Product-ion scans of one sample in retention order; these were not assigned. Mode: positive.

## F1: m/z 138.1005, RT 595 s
138.101 (100), 97.069 (10)

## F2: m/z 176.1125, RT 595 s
176.115 (100), 159.060 (42), 110.081 (63)

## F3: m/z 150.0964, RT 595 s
124.964 (35), 110.057 (33), 109.077 (100)

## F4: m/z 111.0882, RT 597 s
111.091 (100), 108.941 (1), 100.954 (2), 100.011 (8), 97.956 (5), 97.009 (8), 96.008 (8), 92.938 (4), 88.026 (10)

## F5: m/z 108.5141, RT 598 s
106.014 (12), 100.032 (11), 100.012 (34), 99.858 (7), 99.009 (9), 98.013 (100), 97.971 (13), 97.032 (16), 97.008 (35), 90.944 (12), 89.008 (10), 88.025 (17), 87.004 (32), 79.019 (50)

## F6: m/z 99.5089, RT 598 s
98.005 (21), 97.027 (53), 97.008 (73), 89.001 (23), 88.022 (100), 88.004 (34), 87.002 (44), 85.933 (11), 84.943 (9), 83.994 (20), 79.017 (47), 78.998 (14)

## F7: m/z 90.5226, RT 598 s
88.021 (100), 79.018 (32)

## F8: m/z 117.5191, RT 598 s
115.962 (84), 101.024 (78), 82.011 (100)

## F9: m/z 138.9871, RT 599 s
138.990 (93), 120.980 (100), 116.973 (6), 102.969 (89), 84.959 (67)

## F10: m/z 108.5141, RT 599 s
107.014 (34), 100.134 (20), 98.936 (5), 98.894 (7), 98.117 (14), 98.016 (38), 97.975 (6), 97.008 (23), 96.007 (79), 91.106 (8), 90.948 (100), 89.957 (39), 88.023 (27), 87.001 (45), 86.004 (31)

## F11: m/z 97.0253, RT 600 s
87.003 (100), 86.004 (27), 78.995 (14), 78.001 (31), 77.001 (20)

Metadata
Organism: Homo sapiens
Mass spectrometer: maXis
Study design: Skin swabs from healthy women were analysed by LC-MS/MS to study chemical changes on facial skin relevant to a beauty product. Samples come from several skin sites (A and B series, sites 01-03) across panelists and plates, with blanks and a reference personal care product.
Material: facial skin swab
Method: C18 reverse phase, ESI positive, maXis
Clinical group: healthy
Extract: ethanol-water 1:1
Study: Shiseido skin samples
